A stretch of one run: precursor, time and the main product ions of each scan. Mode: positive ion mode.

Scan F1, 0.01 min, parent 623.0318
> 623.033:1000
> 558.014:328
> 541.006:110
> 540.003:868
> 477.983:313
> 475.986:179
> 457.977:46
> 455.980:156
> 415.963:116
> 413.967:128
> 393.961:167
> 351.948:77
> 331.939:91
> 289.925:59

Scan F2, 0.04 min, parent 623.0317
> 623.033:1000
> 558.013:320
> 541.004:79
> 540.003:843
> 477.984:285
> 475.987:146
> 457.976:46
> 455.980:160
> 415.962:124
> 413.967:100
> 393.960:158
> 351.946:64
> 331.940:88
> 289.925:52

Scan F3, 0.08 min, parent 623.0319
> 623.032:1000
> 558.014:296
> 541.007:81
> 540.002:848
> 477.983:303
> 475.987:187
> 455.981:153
> 415.963:119
> 413.966:112
> 393.960:165
> 353.944:54
> 351.947:88
> 331.939:65
> 289.926:49

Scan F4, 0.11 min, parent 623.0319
> 623.032:1000
> 558.013:288
> 541.006:80
> 540.003:832
> 477.984:310
> 475.987:170
> 457.975:48
> 455.981:138
> 415.965:106
> 413.966:115
> 393.960:138
> 351.947:67
> 331.940:83
> 289.926:41

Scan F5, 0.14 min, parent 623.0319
> 623.032:1000
> 559.018:45
> 558.014:284
> 541.004:87
> 540.003:792
> 477.983:333
> 475.988:162
> 457.976:53
> 455.980:147
> 415.963:103
> 413.968:112
> 393.961:151
> 351.946:70
> 331.939:76

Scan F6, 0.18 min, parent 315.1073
> 292.970:86
> 274.956:37
> 212.987:65
> 202.021:40
> 194.970:135
> 176.959:89
> 152.974:61
> 151.033:46
> 150.028:81
> 149.024:1000
> 134.958:89
> 116.944:88
> 104.990:439
> 98.931:185

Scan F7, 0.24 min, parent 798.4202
> 448.656:347
> 446.662:372
> 432.687:280
> 390.698:336
> 388.699:416
> 274.771:343
> 272.775:1000
> 270.776:386
> 256.798:584
> 254.801:349
> 114.852:319
> 112.854:664
> 98.874:332
> 96.876:712

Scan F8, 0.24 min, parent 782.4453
> 432.685:413
> 430.687:583
> 374.723:343
> 372.727:522
> 316.758:381
> 272.773:359
> 258.796:503
> 256.799:1000
> 254.802:792
> 198.832:300
> 162.018:493
> 114.851:297
> 112.853:357
> 96.877:466

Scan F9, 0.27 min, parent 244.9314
> 184.951:1000
> 179.009:282
> 162.018:632
> 160.997:149
> 160.009:89
> 137.994:207
> 136.993:560
> 118.978:840
> 104.949:239
> 102.962:108
> 101.964:124
> 100.964:475
> 82.896:265
> 80.898:326

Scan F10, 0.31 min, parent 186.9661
> 162.012:69
> 143.999:134
> 138.990:859
> 137.995:822
> 136.993:308
> 120.977:1000
> 119.980:854
> 118.979:507
> 112.958:86
> 104.950:72
> 102.962:535
> 101.965:543
> 100.964:283
> 84.033:146

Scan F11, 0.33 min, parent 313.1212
> 313.122:1000
> 296.113:23
> 295.108:270
> 277.097:133
> 269.091:46
> 251.079:162
> 193.997:20
> 191.053:21
> 184.951:42
> 176.036:36
> 168.031:225
> 150.018:42
> 149.025:30
> 116.945:17

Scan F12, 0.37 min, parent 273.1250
> 192.973:1000
> 174.961:734
> 169.065:388
> 164.975:300
> 156.947:304
> 154.049:231
> 151.051:202
> 146.961:206
> 135.017:168
> 128.949:200
> 127.048:798
> 110.933:199
> 110.017:900
> 109.035:375

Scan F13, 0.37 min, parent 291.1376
> 255.114:278
> 230.116:131
> 213.097:140
> 196.071:203
> 195.084:240
> 169.066:897
> 152.036:143
> 151.052:386
> 129.062:127
> 128.031:290
> 127.047:1000
> 110.018:874
> 109.034:302
> 82.016:169

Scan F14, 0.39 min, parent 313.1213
> 313.122:1000
> 296.114:39
> 295.110:174
> 278.102:25
> 277.096:132
> 269.088:53
> 251.079:174
> 213.017:27
> 185.011:30
> 168.032:232
> 150.020:26
> 149.025:187
> 136.039:56
> 104.989:60

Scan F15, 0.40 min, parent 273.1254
> 192.973:82
> 169.065:191
> 151.054:81
> 150.935:102
> 144.029:526
> 138.018:1000
> 127.048:494
> 126.016:166
> 110.017:644
> 98.930:171
> 95.999:299
> 84.032:149
> 83.996:185
> 70.013:102

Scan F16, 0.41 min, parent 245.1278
> 197.103:94
> 197.069:79
> 151.089:171
> 141.028:96
> 136.993:130
> 132.028:1000
> 118.979:271
> 116.945:78
> 100.964:151
> 98.930:83
> 95.015:72
> 86.049:321
> 86.012:276
> 83.996:90

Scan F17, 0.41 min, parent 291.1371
> 213.097:219
> 196.068:275
> 195.085:271
> 169.066:619
> 151.052:384
> 138.018:404
> 129.064:229
> 128.033:292
> 127.048:724
> 118.047:208
> 110.018:1000
> 109.034:281
> 98.931:195
> 82.016:216

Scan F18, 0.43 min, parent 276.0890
> 168.035:38
> 150.934:34
> 144.030:421
> 139.021:67
> 138.018:1000
> 126.016:251
> 116.944:56
> 114.015:33
> 108.986:52
> 98.930:81
> 98.015:105
> 96.983:71
> 95.999:174
> 83.996:54

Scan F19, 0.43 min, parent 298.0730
> 298.075:677
> 226.044:467
> 194.973:100
> 182.049:129
> 166.026:120
> 165.023:376
> 147.009:175
> 137.039:107
> 136.038:1000
> 123.004:216
> 119.009:225
> 98.930:110
> 91.009:164
> 70.013:104

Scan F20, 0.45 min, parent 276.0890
> 168.033:36
> 145.032:36
> 144.029:388
> 139.022:60
> 138.018:1000
> 126.998:27
> 126.016:293
> 114.012:27
> 108.986:89
> 98.931:71
> 98.016:86
> 96.984:65
> 95.999:180
> 83.996:88

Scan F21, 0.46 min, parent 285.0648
> 153.991:135
> 153.006:1000
> 135.977:325
> 133.011:55
> 109.992:64
> 84.979:38
> 70.013:21

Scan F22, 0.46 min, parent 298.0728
> 298.072:447
> 226.046:524
> 208.036:81
> 194.971:108
> 165.023:227
> 152.020:90
> 137.042:100
> 136.038:1000
> 134.960:78
> 123.002:208
> 119.008:289
> 116.945:85
> 98.931:84
> 84.033:124

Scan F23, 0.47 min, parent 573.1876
> 300.078:31
> 299.076:146
> 298.073:1000
> 226.044:105
> 208.031:31

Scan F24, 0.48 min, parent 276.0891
> 150.934:37
> 144.030:410
> 139.021:71
> 138.018:1000
> 134.958:36
> 127.000:39
> 126.016:207
> 116.945:66
> 108.987:63
> 98.931:86
> 98.015:94
> 96.983:42
> 95.999:180
> 83.996:68

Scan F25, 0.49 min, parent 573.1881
> 299.076:122
> 298.073:1000
> 226.044:100

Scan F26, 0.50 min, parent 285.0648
> 153.993:96
> 153.006:1000
> 137.009:114
> 136.038:28
> 135.977:404
> 133.011:37
> 116.945:24
> 116.030:33
> 114.997:53
> 109.990:54
> 84.980:34
> 84.033:29
> 83.998:24
> 70.963:34

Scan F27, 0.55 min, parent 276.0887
> 150.934:149
> 146.024:69
> 144.031:369
> 139.021:74
> 138.018:1000
> 127.002:68
> 126.016:206
> 116.945:73
> 108.987:63
> 107.005:70
> 98.931:220
> 98.015:117
> 95.999:190
> 83.996:76

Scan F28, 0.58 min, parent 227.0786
> 210.070:48
> 209.064:54
> 182.070:107
> 181.067:1000
> 170.016:39
> 153.067:152
> 139.050:37
> 125.033:406
> 116.945:38
> 116.029:150
> 98.015:52
> 84.033:53
> 83.997:523
> 70.013:493

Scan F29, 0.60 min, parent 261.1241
> 194.988:68
> 179.008:42
> 176.977:55
> 158.962:87
> 152.973:113
> 136.994:66
> 134.959:365
> 116.946:431
> 100.962:39
> 99.977:40
> 99.934:61
> 98.931:1000
> 86.049:266
> 84.031:38

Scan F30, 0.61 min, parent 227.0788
> 209.067:104
> 182.071:104
> 181.067:1000
> 166.053:63
> 153.069:105
> 152.974:108
> 134.959:135
> 125.032:299
> 116.945:253
> 116.028:88
> 98.931:375
> 83.996:462
> 71.902:45
> 70.013:368

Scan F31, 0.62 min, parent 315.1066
> 245.055:33
> 220.084:29
> 213.038:48
> 205.067:35
> 194.969:42
> 150.029:113
> 149.025:1000
> 139.013:31
> 129.060:38
> 110.030:56
> 104.991:283
> 86.050:30
> 83.995:47
> 80.984:28

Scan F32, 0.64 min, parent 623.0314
> 623.031:1000
> 558.014:327
> 541.007:101
> 540.003:936
> 477.983:384
> 475.987:190
> 457.974:57
> 455.980:174
> 415.963:135
> 413.967:143
> 393.959:178
> 351.948:90
> 331.938:94
> 289.926:72

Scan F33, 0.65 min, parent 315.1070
> 256.963:37
> 194.972:52
> 174.047:61
> 158.976:34
> 156.044:34
> 150.030:123
> 149.025:1000
> 140.036:36
> 105.993:33
> 104.991:502
> 98.931:93
> 95.003:32
> 84.032:109
> 83.996:55

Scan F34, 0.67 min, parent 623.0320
> 623.032:1000
> 558.015:267
> 541.006:93
> 540.003:803
> 477.984:285
> 475.988:161
> 457.977:45
> 455.981:131
> 415.964:102
> 413.968:95
> 393.960:158
> 353.942:40
> 351.948:57
> 331.940:64

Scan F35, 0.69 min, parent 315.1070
> 245.088:27
> 227.071:31
> 197.063:27
> 156.994:32
> 156.069:31
> 150.934:35
> 150.029:109
> 149.025:1000
> 136.041:37
> 128.962:34
> 118.980:29
> 110.030:56
> 104.990:389
> 84.029:32

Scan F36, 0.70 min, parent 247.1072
> 201.095:149
> 181.034:39
> 155.083:92
> 138.053:46
> 134.956:73
> 132.063:331
> 130.050:61
> 116.946:80
> 98.931:204
> 87.053:44
> 86.049:1000
> 84.031:45
> 73.973:400
> 69.976:95

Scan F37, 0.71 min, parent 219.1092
> 194.990:26
> 158.965:23
> 158.032:46
> 152.971:133
> 134.959:331
> 120.041:29
> 116.945:593
> 100.928:40
> 99.934:34
> 98.930:1000
> 91.006:23
> 86.049:79
> 84.032:22

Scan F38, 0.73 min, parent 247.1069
> 201.097:122
> 158.026:104
> 155.083:205
> 150.934:64
> 141.066:55
> 140.987:66
> 134.959:89
> 132.064:349
> 116.944:140
> 98.930:172
> 86.049:1000
> 84.033:77
> 73.973:314
> 69.977:126

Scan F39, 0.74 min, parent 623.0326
> 623.032:1000
> 558.014:267
> 541.004:92
> 540.002:793
> 477.983:319
> 475.987:186
> 457.978:42
> 455.979:148
> 415.965:115
> 413.967:100
> 393.961:134
> 351.947:52
> 331.939:63
> 289.927:41

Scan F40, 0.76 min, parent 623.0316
> 623.032:1000
> 558.014:279
> 541.004:100
> 540.003:828
> 477.982:329
> 475.987:165
> 457.976:43
> 455.981:158
> 415.964:136
> 413.968:125
> 393.961:171
> 351.947:73
> 331.938:90
> 289.926:45

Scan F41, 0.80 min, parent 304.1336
> 189.095:185
> 173.024:157
> 155.009:195
> 150.932:97
> 145.026:643
> 143.083:410
> 132.922:99
> 132.063:693
> 127.996:175
> 127.012:182
> 104.008:112
> 87.993:95
> 86.049:1000
> 84.992:85

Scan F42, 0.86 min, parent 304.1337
> 240.113:109
> 189.096:193
> 173.026:148
> 145.025:574
> 143.082:596
> 133.065:100
> 132.064:1000
> 127.995:106
> 127.011:187
> 99.993:128
> 99.010:126
> 86.049:974
> 73.973:221
> 69.978:174

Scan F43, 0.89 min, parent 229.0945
> 183.082:218
> 181.068:44
> 155.083:37
> 149.024:54
> 140.987:42
> 138.055:126
> 134.962:57
> 118.045:150
> 116.945:118
> 98.931:188
> 86.050:43
> 83.996:1000
> 72.029:309
> 71.901:36

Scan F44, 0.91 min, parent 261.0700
> 213.062:39
> 194.989:86
> 176.977:33
> 167.050:102
> 158.964:28
> 152.975:117
> 150.024:39
> 139.967:44
> 134.960:256
> 132.995:114
> 116.945:478
> 104.008:79
> 98.930:1000
> 83.997:131

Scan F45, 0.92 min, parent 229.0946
> 183.083:253
> 155.087:65
> 149.025:33
> 138.054:75
> 134.959:103
> 132.918:43
> 118.902:34
> 118.044:89
> 116.944:79
> 98.930:118
> 83.996:1000
> 83.035:40
> 72.029:441
> 70.013:51

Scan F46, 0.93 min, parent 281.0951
> 211.002:45
> 189.072:46
> 176.976:43
> 166.053:123
> 152.974:50
> 146.025:56
> 134.959:68
> 130.029:48
> 121.044:72
> 120.040:1000
> 116.945:207
> 103.011:94
> 98.931:240
> 73.973:40

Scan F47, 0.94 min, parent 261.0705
> 213.058:68
> 200.955:67
> 176.976:65
> 167.049:103
> 158.964:71
> 152.973:190
> 150.023:142
> 134.959:401
> 132.992:121
> 130.013:95
> 116.945:654
> 104.009:87
> 98.930:1000
> 83.997:229

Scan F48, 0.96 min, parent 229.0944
> 184.083:53
> 183.083:232
> 152.973:35
> 140.987:46
> 138.057:96
> 134.957:32
> 129.028:34
> 118.045:59
> 116.944:116
> 98.929:75
> 83.996:1000
> 72.030:234

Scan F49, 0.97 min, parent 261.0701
> 213.058:43
> 195.049:84
> 194.989:77
> 167.048:131
> 158.963:41
> 152.973:187
> 150.025:98
> 134.959:371
> 132.994:40
> 116.945:618
> 104.010:49
> 102.924:50
> 98.931:1000
> 83.996:169

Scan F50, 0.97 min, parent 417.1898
> 262.121:153
> 245.129:93
> 173.026:246
> 171.042:224
> 155.047:88
> 147.079:96
> 145.025:333
> 143.083:96
> 132.028:1000
> 128.066:96
> 102.011:79
> 86.048:401
> 86.013:91
> 84.033:114

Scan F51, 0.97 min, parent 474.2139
> 315.154:94
> 258.124:61
> 229.099:55
> 201.096:77
> 190.062:127
> 189.058:1000
> 185.029:85
> 183.087:68
> 173.024:100
> 145.024:80
> 132.028:62
> 127.010:72
> 86.049:166
> 86.012:279

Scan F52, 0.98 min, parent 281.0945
> 235.086:24
> 211.004:24
> 176.978:27
> 166.055:87
> 152.974:72
> 146.026:53
> 134.961:90
> 131.012:32
> 121.044:102
> 120.041:1000
> 116.945:132
> 103.011:83
> 98.931:317
> 73.973:38

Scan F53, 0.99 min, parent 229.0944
> 183.085:194
> 157.043:54
> 155.084:92
> 138.054:193
> 130.024:57
> 127.048:88
> 116.946:114
> 110.059:60
> 105.994:64
> 102.013:60
> 99.045:74
> 83.996:1000
> 82.999:61
> 72.029:205

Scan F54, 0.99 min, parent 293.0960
> 247.088:52
> 182.052:104
> 165.021:299
> 150.933:95
> 147.007:110
> 137.038:56
> 136.038:1000
> 132.921:56
> 123.006:167
> 120.039:303
> 119.008:121
> 98.931:61
> 91.009:48
> 83.997:90

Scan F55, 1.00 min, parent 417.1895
> 317.037:99
> 313.185:69
> 258.118:73
> 245.093:78
> 173.025:324
> 145.027:347
> 143.045:140
> 132.027:1000
> 130.051:75
> 129.063:71
> 127.011:121
> 99.997:71
> 86.049:557
> 86.013:152

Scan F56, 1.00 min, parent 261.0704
> 195.046:95
> 194.981:73
> 176.976:86
> 176.954:44
> 167.051:140
> 158.962:37
> 152.973:219
> 150.023:78
> 139.966:58
> 134.959:343
> 120.938:48
> 116.945:685
> 98.931:1000
> 83.996:136

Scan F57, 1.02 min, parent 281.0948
> 212.985:69
> 194.971:81
> 176.978:78
> 176.958:53
> 166.055:87
> 152.972:57
> 148.988:38
> 146.023:43
> 134.959:110
> 121.044:62
> 120.041:1000
> 116.945:261
> 103.011:81
> 98.930:375

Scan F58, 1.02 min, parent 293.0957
> 247.084:73
> 191.941:58
> 182.051:227
> 165.022:445
> 150.936:72
> 147.008:89
> 137.041:65
> 136.039:1000
> 132.922:59
> 123.005:141
> 120.040:127
> 119.009:155
> 91.007:80
> 83.997:168

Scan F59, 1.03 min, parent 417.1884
> 331.204:79
> 286.125:87
> 258.123:86
> 258.078:72
> 173.025:259
> 171.045:80
> 145.025:479
> 133.029:195
> 132.028:1000
> 100.068:91
> 86.049:835
> 86.013:203
> 84.034:81
> 83.997:73

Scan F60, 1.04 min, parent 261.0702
> 212.986:41
> 194.990:109
> 176.961:63
> 167.050:178
> 158.967:94
> 158.948:56
> 152.974:120
> 136.990:39
> 134.959:364
> 129.061:47
> 118.978:56
> 116.945:481
> 104.009:47
> 98.931:1000

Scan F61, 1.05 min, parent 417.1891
> 337.094:46
> 335.044:45
> 317.032:65
> 286.118:47
> 258.125:178
> 174.028:47
> 173.025:444
> 145.026:333
> 133.030:49
> 132.027:1000
> 127.011:55
> 87.051:44
> 86.049:519
> 86.012:177

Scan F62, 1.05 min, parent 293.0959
> 191.944:64
> 182.052:160
> 166.026:48
> 165.023:267
> 150.933:70
> 146.025:47
> 136.039:1000
> 132.921:63
> 123.004:144
> 120.042:54
> 119.009:79
> 98.932:58
> 91.008:45
> 83.996:99

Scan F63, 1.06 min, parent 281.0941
> 212.985:276
> 211.001:71
> 194.971:291
> 176.960:251
> 166.054:121
> 158.965:103
> 158.945:124
> 152.971:98
> 146.026:82
> 134.961:298
> 121.044:141
> 120.040:960
> 116.945:361
> 98.931:1000

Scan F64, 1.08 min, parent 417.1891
> 337.089:43
> 317.031:96
> 258.125:43
> 245.132:65
> 173.025:324
> 171.045:58
> 145.024:224
> 143.085:61
> 133.030:74
> 132.027:1000
> 129.063:55
> 127.012:102
> 86.048:534
> 86.013:135

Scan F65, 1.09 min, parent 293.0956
> 202.056:64
> 182.051:103
> 165.022:256
> 150.934:74
> 147.007:111
> 137.043:123
> 136.038:1000
> 132.921:73
> 123.004:126
> 120.040:99
> 119.008:227
> 116.945:64
> 98.931:112
> 83.996:216

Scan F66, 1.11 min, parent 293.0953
> 247.087:99
> 194.972:101
> 182.052:264
> 165.022:564
> 150.934:145
> 147.015:179
> 137.041:95
> 136.038:1000
> 132.922:118
> 123.003:184
> 120.042:108
> 119.009:145
> 98.931:149
> 83.997:188

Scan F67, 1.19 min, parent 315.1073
> 292.969:77
> 212.985:73
> 194.971:83
> 184.038:42
> 159.043:39
> 158.062:64
> 152.973:35
> 150.027:109
> 149.025:1000
> 134.959:47
> 132.026:47
> 116.946:74
> 104.990:374
> 98.931:145

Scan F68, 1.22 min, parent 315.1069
> 292.970:79
> 274.959:55
> 194.976:88
> 168.047:53
> 158.061:109
> 150.026:93
> 149.025:1000
> 141.065:49
> 134.959:70
> 132.040:39
> 116.945:73
> 105.995:41
> 104.990:472
> 98.930:127

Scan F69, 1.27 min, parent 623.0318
> 623.032:1000
> 558.014:315
> 541.007:98
> 540.003:887
> 477.983:361
> 475.988:178
> 455.980:170
> 415.964:134
> 413.967:139
> 393.960:185
> 353.942:51
> 351.947:73
> 331.939:101
> 289.925:58

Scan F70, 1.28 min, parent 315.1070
> 292.972:71
> 230.995:142
> 212.984:59
> 194.971:73
> 176.959:32
> 158.064:43
> 150.028:72
> 149.024:1000
> 129.064:34
> 110.029:35
> 105.993:38
> 104.991:412
> 98.930:107
> 83.996:34

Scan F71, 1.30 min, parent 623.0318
> 623.031:1000
> 558.013:263
> 541.006:94
> 540.003:837
> 477.983:321
> 475.987:165
> 457.978:43
> 455.981:129
> 415.963:100
> 413.968:122
> 393.961:161
> 351.947:50
> 331.940:94
> 289.923:43

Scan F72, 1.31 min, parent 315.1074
> 274.959:56
> 230.993:107
> 212.982:97
> 194.971:125
> 176.959:47
> 152.971:39
> 150.029:75
> 149.024:1000
> 134.959:55
> 132.023:44
> 116.945:100
> 105.995:39
> 104.989:460
> 98.932:110

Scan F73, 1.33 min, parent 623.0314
> 623.033:1000
> 558.015:297
> 541.005:97
> 540.003:814
> 477.984:329
> 475.988:171
> 457.980:44
> 455.981:158
> 415.964:125
> 413.969:114
> 393.960:149
> 351.946:76
> 331.939:73
> 289.926:50

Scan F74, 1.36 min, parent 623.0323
> 623.032:1000
> 558.013:285
> 541.004:87
> 540.002:821
> 477.983:317
> 475.987:163
> 457.977:49
> 455.980:143
> 415.963:116
> 413.967:110
> 393.960:162
> 351.947:56
> 331.939:96
> 290.909:46

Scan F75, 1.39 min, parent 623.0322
> 623.032:1000
> 558.014:271
> 541.006:91
> 540.003:824
> 477.984:301
> 475.988:171
> 457.975:41
> 455.981:146
> 415.964:110
> 413.968:111
> 393.960:184
> 351.947:60
> 331.939:72
> 289.925:42

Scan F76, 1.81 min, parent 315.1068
> 296.081:40
> 292.968:127
> 274.959:57
> 197.101:99
> 194.969:44
> 176.957:55
> 152.973:40
> 150.029:54
> 149.025:1000
> 120.041:46
> 116.947:138
> 104.990:405
> 98.931:180
> 83.996:56

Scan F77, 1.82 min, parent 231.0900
> 214.066:83
> 212.010:141
> 168.047:214
> 158.063:1000
> 157.991:96
> 156.046:162
> 155.042:107
> 154.031:147
> 150.934:153
> 146.024:86
> 143.037:562
> 132.920:109
> 130.027:172
> 98.932:139

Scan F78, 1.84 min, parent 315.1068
> 274.957:57
> 197.102:62
> 194.972:87
> 176.959:49
> 154.905:36
> 150.029:127
> 149.025:1000
> 134.960:47
> 132.919:30
> 129.025:35
> 116.946:72
> 105.991:59
> 104.990:473
> 98.932:110

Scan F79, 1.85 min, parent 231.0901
> 212.010:93
> 169.053:150
> 168.049:288
> 167.941:81
> 159.065:99
> 158.063:1000
> 157.053:149
> 156.045:161
> 154.031:130
> 150.936:90
> 148.935:92
> 146.025:135
> 143.036:404
> 130.025:205

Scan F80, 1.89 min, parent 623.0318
> 623.032:1000
> 559.016:38
> 558.015:317
> 541.005:103
> 540.003:899
> 477.983:341
> 475.988:195
> 457.974:49
> 455.979:157
> 415.964:132
> 413.969:116
> 393.960:203
> 351.946:78
> 331.939:84

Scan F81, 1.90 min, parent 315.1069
> 292.970:33
> 274.961:55
> 212.987:24
> 197.103:21
> 194.973:87
> 152.972:29
> 150.029:93
> 149.025:1000
> 134.960:23
> 116.944:51
> 104.991:255
> 98.932:123

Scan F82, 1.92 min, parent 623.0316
> 623.032:1000
> 558.013:296
> 541.006:95
> 540.002:760
> 477.984:296
> 475.987:187
> 457.977:49
> 455.981:140
> 415.963:96
> 413.968:106
> 393.960:150
> 351.947:62
> 331.940:81
> 287.930:38

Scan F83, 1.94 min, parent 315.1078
> 292.970:81
> 274.954:45
> 208.936:31
> 196.966:32
> 194.975:60
> 192.081:28
> 176.958:33
> 150.938:42
> 150.027:80
> 149.025:1000
> 134.961:51
> 116.942:40
> 104.990:588
> 98.930:141

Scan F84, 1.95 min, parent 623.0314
> 623.032:1000
> 558.014:283
> 541.005:78
> 540.003:789
> 477.984:332
> 475.987:173
> 457.977:43
> 455.981:124
> 415.963:102
> 413.968:100
> 393.960:172
> 351.947:70
> 331.939:76
> 289.923:41

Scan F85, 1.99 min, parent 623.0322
> 623.032:1000
> 558.013:300
> 541.005:110
> 540.003:802
> 477.984:356
> 475.988:170
> 457.975:54
> 455.980:158
> 415.963:109
> 413.968:111
> 393.959:160
> 351.946:54
> 331.938:92
> 291.920:54

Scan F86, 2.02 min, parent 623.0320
> 623.031:1000
> 558.014:291
> 541.005:94
> 540.003:829
> 477.982:308
> 475.987:161
> 457.977:45
> 455.980:144
> 415.964:114
> 413.967:123
> 393.960:161
> 351.947:69
> 331.939:86
> 289.926:46

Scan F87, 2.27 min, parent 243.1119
> 200.992:69
> 200.953:61
> 197.102:204
> 185.965:141
> 182.977:65
> 152.973:108
> 134.958:227
> 132.064:127
> 129.027:144
> 118.981:76
> 116.946:272
> 98.930:545
> 86.049:1000
> 83.996:830

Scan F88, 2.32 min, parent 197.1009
> 173.953:132
> 168.946:171
> 155.941:101
> 152.971:157
> 150.934:1000
> 142.919:222
> 134.958:304
> 132.920:992
> 116.944:445
> 111.944:103
> 98.931:603
> 90.902:244
> 72.885:156
> 70.906:164

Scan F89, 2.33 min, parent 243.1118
> 200.989:94
> 197.101:321
> 185.964:84
> 152.975:101
> 152.070:94
> 141.064:80
> 134.960:181
> 132.064:64
> 129.026:75
> 116.946:388
> 98.930:536
> 87.052:59
> 86.049:683
> 83.996:1000

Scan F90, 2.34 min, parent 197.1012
> 173.954:112
> 168.947:241
> 155.940:114
> 152.975:111
> 151.936:121
> 150.934:974
> 142.919:230
> 134.959:195
> 132.920:935
> 116.944:443
> 111.942:121
> 98.931:1000
> 90.902:237
> 72.886:76

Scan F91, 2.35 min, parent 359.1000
> 317.083:129
> 299.072:183
> 211.082:195
> 196.050:149
> 185.076:139
> 181.030:159
> 163.043:452
> 159.064:106
> 158.063:1000
> 141.063:162
> 139.013:116
> 130.012:165
> 104.991:352
> 83.997:140

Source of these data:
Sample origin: Photobacterium galatheae
MS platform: impact HD
Study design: Four DSMZ bacterial strains were cultured in four DSMZ media at two temperatures and extracted with methanol or water by C18 SPE. The exometabolome was profiled by LC-MS/MS to validate the predicted ngercheumicin nonribosomal peptide cluster of Photobacterium galatheae.
Run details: setting: growth temperature 30 C; extract: water; medium: DSMZ medium 830; strain: DSM 100496
Title: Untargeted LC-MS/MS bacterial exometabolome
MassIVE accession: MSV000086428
